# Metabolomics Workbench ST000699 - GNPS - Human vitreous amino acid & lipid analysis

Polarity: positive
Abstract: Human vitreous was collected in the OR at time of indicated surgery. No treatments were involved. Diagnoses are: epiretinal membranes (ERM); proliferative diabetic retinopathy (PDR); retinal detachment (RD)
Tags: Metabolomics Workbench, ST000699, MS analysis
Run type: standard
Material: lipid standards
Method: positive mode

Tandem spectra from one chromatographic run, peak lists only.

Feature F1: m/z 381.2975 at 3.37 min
172.945 9
172.958 3
215.957 4
216.937 4
222.982 4
260.959 13
276.953 6
278.967 15
339.970 4
381.298 100

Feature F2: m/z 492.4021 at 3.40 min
102.128 100
175.114 3
251.045 9
307.111 15
363.170 31
369.018 9
401.031 2
419.237 23
457.307 3
475.298 39
475.335 3
492.404 40

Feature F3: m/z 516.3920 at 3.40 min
57.072 2
127.112 7
155.143 3
327.252 60
355.284 100

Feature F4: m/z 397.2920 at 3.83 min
59.063 5
60.064 1
98.977 1
155.031 17
173.041 24
180.980 1
216.950 12
232.920 1
234.963 2
256.965 24
274.974 5
276.932 2
285.168 23
303.173 1
303.195 1
311.935 3
317.019 2
338.339 2
338.350 1
338.970 7
397.292 100

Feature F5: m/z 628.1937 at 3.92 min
73.047 2
207.033 4
223.063 24
225.043 3
241.073 3
266.998 13
268.979 2
281.050 18
285.008 4
297.083 7
299.063 3
341.018 17
355.069 94
359.029 2
371.101 100
389.111 2
429.089 16
445.121 27
593.159 7
611.162 4
628.194 56

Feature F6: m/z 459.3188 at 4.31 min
69.046 100
88.113 9
149.022 9
256.962 20
338.970 42
391.292 10
398.959 3
398.982 5
399.297 8
414.982 3
415.001 5
417.313 5
442.262 5

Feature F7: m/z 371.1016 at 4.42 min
59.063 30
73.048 14
101.060 5
128.956 7
129.056 14
133.092 10
166.952 15
178.990 5
184.960 6
194.962 11
204.976 6
250.965 30
266.976 8
266.998 63
267.023 5
268.954 10
268.979 64
271.943 6
281.052 11
285.004 13
311.052 8
312.317 4
326.925 11
353.268 7
353.938 6
354.202 6
355.070 100
371.104 27

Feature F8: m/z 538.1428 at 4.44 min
207.032 36
209.011 5
223.063 100
225.042 17
281.051 75
297.083 10
299.062 29
326.966 2
415.041 3
503.108 7
521.119 37
538.146 23

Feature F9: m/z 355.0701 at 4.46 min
57.074 2
73.050 7
83.087 3
95.085 3
121.101 2
127.112 2
135.118 3
240.228 3
250.966 8
266.999 26
268.973 5
285.008 5
303.300 5
321.313 12
338.341 100
355.069 72

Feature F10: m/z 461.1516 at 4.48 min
127.110 10
221.085 17
234.933 11
267.000 35
268.978 31
271.193 43
272.189 12
280.924 19
281.052 23
294.969 8
296.954 26
297.086 19
299.220 58
300.175 58
300.217 35
300.229 100
327.262 20
328.250 22
328.272 27
355.071 56
355.280 19
356.266 14
356.286 49
371.102 22
381.343 7
400.908 7
400.955 15
401.253 7

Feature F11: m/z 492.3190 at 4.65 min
102.128 100
251.046 4
307.108 6
363.172 14
419.234 8
475.297 16
492.324 6

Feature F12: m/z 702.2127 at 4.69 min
149.043 1
207.031 2
221.079 2
223.063 12
267.000 8
281.052 16
285.009 2
297.083 6
299.062 2
315.092 2
341.017 28
355.070 62
359.026 6
371.101 51
415.029 1
429.088 39
445.120 38
503.098 2
519.138 10
667.177 12
685.183 2
702.212 100

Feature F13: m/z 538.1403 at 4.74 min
147.065 4
149.045 3
207.033 22
209.010 2
223.063 66
225.044 12
265.021 4
281.051 100
297.084 15
299.061 28
326.966 7
341.015 5
400.982 13
415.037 10
489.054 4
503.108 28
521.118 88
538.146 33

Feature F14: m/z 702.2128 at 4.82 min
73.049 1
149.044 2
207.033 2
223.063 13
225.043 1
266.999 9
268.978 1
281.051 16
285.009 2
297.082 10
299.062 3
315.093 3
341.018 25
355.070 67
359.027 4
371.100 67
429.088 42
445.120 42
463.132 2
503.106 2
519.139 4
651.141 2
667.177 13
685.185 2
702.213 100

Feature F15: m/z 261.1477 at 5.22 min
98.975 100
99.073 7
99.978 34
107.069 2
113.062 7
117.988 4
140.002 25
141.006 15
156.922 4
158.995 32
159.033 16
159.045 4
159.998 24
160.037 22
177.012 5
178.007 4
178.048 2
179.068 4
180.977 7
200.019 9
200.979 4
201.026 12
201.043 4
201.068 17
201.103 5
205.127 3
220.059 5

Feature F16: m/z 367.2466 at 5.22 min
59.063 5
88.114 5
89.126 3
98.975 1
105.026 3
114.952 2
175.011 3
180.978 3
181.016 3
220.972 15
221.013 2
246.945 3
263.020 20
278.964 4
280.092 19
280.112 2
280.985 1
323.008 1
323.027 2
325.020 4
367.245 100

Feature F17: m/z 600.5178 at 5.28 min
102.128 9
127.111 3
133.087 2
327.252 30
355.285 6
383.315 17
411.347 50
415.257 4
439.377 87
583.440 5
600.515 100

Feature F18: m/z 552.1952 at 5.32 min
73.048 2
207.032 36
209.011 5
223.063 100
225.043 18
265.019 4
266.999 7
281.051 55
297.082 6
299.062 9
313.114 17
315.092 2
341.017 27
355.069 34
359.029 4
371.100 21
429.089 42
445.119 53
517.158 2
535.170 15
552.196 29

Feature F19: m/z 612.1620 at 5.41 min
207.033 9
223.064 30
225.044 5
265.020 2
267.000 7
281.051 91
297.082 62
299.062 24
355.070 100
371.100 9
373.078 8
400.985 6
489.060 6
505.089 5
577.132 3
595.139 23
612.164 95

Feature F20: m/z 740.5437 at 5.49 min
88.113 13
350.332 11
350.349 16
414.271 3
740.553 100

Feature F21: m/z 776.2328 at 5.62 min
149.044 1
207.032 1
221.083 1
223.063 5
266.999 4
281.051 13
285.009 1
297.082 6
299.061 3
341.018 12
355.070 38
359.030 2
371.100 42
389.111 2
415.036 3
429.088 19
445.120 22
503.107 14
519.138 5
725.163 1
741.195 16
776.231 100

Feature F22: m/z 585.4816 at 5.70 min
59.063 42
89.063 1
195.065 8
271.049 3
413.266 20
497.279 1
508.337 4
525.018 1
525.198 2
525.335 2
585.482 100

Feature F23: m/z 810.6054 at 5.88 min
579.534 3
580.541 16
627.546 11
751.534 39
793.541 2
810.609 100

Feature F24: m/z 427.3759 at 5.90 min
59.062 13
121.100 8
139.113 26
185.117 82
194.915 10
203.128 30
262.981 54
322.965 6
323.025 53
338.970 19
344.990 26
359.169 7
410.402 7
427.374 100

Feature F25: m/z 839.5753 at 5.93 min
449.340 3
579.532 100
822.548 11
839.576 13

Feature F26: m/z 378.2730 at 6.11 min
69.071 2
93.068 2
104.110 1
107.083 3
118.916 4
136.933 5
162.946 26
180.954 4
184.071 6
201.148 3
222.009 3
222.038 4
224.951 2
240.021 3
240.033 3
240.949 3
246.149 1
256.961 21
257.971 16
264.265 12
268.980 4
274.005 1
274.972 5
276.933 3
318.035 1
369.266 29
378.274 100

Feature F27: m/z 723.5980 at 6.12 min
510.515 1
516.521 1
534.521 1
540.531 14
664.523 28
721.244 1
723.596 100

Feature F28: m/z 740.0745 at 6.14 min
146.981 2
516.512 2
556.504 69
557.508 6
680.495 100
681.501 11
737.195 2
740.070 4

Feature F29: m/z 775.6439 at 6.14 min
184.073 25
717.588 100
775.639 12

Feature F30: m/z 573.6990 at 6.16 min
109.107 4
155.147 6
156.166 3
207.184 3
355.291 8
356.248 5
356.291 22
378.271 15
383.313 42
383.341 6
384.319 100
411.351 25
412.331 3
412.360 37
458.222 3
461.292 4
573.697 44

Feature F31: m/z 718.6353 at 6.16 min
125.000 4
184.074 100
185.077 31
700.581 7
716.287 4

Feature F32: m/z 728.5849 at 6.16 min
184.073 37
534.518 2
556.506 26
680.501 44
717.590 100
728.580 19

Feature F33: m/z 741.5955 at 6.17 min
556.507 5
557.511 17
558.513 49
681.501 17
682.505 100

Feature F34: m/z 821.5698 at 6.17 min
556.507 12
680.505 32
739.573 100
790.542 3
821.573 49

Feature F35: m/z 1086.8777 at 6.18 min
184.074 11
556.505 4
680.505 16
717.589 100
719.955 2
720.614 2
739.566 62
740.575 3
740.598 3
982.540 2
1086.870 51

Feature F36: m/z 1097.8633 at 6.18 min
556.506 2
680.498 10
739.569 100
1097.856 56

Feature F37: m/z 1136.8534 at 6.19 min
104.109 3
556.526 2
680.497 15
680.539 1
723.570 1
739.573 37
739.606 1
740.574 11
740.615 1
741.595 3
1076.318 2
1105.847 27
1105.877 2
1106.347 4
1106.821 3
1116.009 4
1116.062 1
1136.851 100

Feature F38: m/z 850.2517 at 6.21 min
221.084 1
223.064 3
266.999 3
281.051 7
285.009 1
297.082 4
299.059 2
341.018 8
355.070 38
359.028 2
371.101 27
415.036 2
429.089 15
445.120 17
503.107 5
519.138 3
577.125 2
815.213 14
850.247 100

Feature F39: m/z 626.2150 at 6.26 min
73.049 2
207.032 5
223.063 19
225.043 2
266.998 14
281.051 24
285.009 4
297.082 11
299.062 4
341.019 19
355.071 79
359.025 3
371.102 100
429.089 20
445.120 34
519.134 4
626.216 87

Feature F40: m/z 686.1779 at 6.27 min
207.033 4
223.064 13
225.040 2
267.000 5
281.050 20
297.083 10
299.064 4
341.017 5
355.071 48
371.101 34
373.081 5
400.989 1
429.089 15
445.121 2
447.097 2
474.998 2
489.059 1
563.066 3
579.102 4
669.149 3
686.183 100

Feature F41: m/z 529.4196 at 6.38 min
59.063 66
529.427 100

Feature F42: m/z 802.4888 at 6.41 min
389.167 8
445.196 4
445.210 16
463.211 12
532.220 24
532.244 20
586.538 8
715.462 89
715.491 10
733.470 6
802.477 100

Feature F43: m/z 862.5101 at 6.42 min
445.208 19
463.213 8
532.228 38
532.262 3
579.526 3
715.457 100
715.496 3
802.490 95
802.515 9
802.543 4
820.494 14

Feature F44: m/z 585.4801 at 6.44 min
59.064 44
195.031 2
195.058 7
195.185 2
413.252 4
481.041 1
507.337 2
508.329 2
568.413 2
585.486 100

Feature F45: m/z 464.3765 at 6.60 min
74.099 65
88.116 5
137.015 9
149.024 28
149.062 4
167.033 3
171.137 36
181.014 5
207.036 4
207.083 5
223.063 6
301.148 5
307.192 5
341.007 15
341.021 9
342.020 11
343.019 21
417.329 5
423.330 5
429.075 23
431.079 14
435.344 15
447.117 60
447.149 3
447.320 13
447.345 3
447.362 3
464.370 100

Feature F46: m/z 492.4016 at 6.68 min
60.083 2
102.128 100
251.046 2
307.106 3
363.173 10
419.230 8
475.175 3
475.289 10
492.406 21

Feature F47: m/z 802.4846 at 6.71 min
59.062 3
445.200 21
463.213 13
532.233 45
715.458 100
733.471 7
802.489 86

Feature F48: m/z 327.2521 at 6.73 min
57.073 10
57.084 1
67.059 4
77.042 2
88.115 1
98.984 2
109.098 1
127.111 13
146.917 1
151.053 2
152.065 7
153.067 4
174.994 1
207.039 1
215.025 4
215.070 1
220.899 1
224.970 1
224.984 5
228.096 2
229.103 1
233.038 3
251.044 4
266.944 1
266.991 9
309.177 4
310.219 3
327.253 100

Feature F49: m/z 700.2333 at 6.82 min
147.065 4
149.044 3
221.085 13
223.064 4
266.998 7
281.051 16
285.008 2
297.086 2
299.060 3
326.966 3
341.016 3
355.069 50
369.119 5
371.102 34
400.983 16
415.033 17
429.088 5
445.115 4
489.054 16
503.107 6
519.138 3
577.125 25
593.158 100
700.232 64

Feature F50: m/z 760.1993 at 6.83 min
207.035 1
223.063 7
225.042 2
267.000 5
281.051 10
285.007 2
297.082 3
299.065 3
326.965 1
341.015 4
355.070 39
359.034 1
371.101 41
373.073 1
415.035 2
429.089 11
445.117 5
447.107 2
475.002 1
503.098 2
579.103 1
637.077 1
637.095 2
653.122 7
760.199 100

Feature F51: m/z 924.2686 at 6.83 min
207.031 1
221.084 1
223.063 2
266.997 2
281.051 4
285.012 1
297.085 2
299.060 1
341.019 7
355.070 22
359.024 1
371.102 19
415.038 1
429.088 17
445.120 15
503.107 2
519.130 2
577.134 1
593.151 1
651.149 1
667.178 1
889.198 1
889.228 9
921.278 1
924.267 100
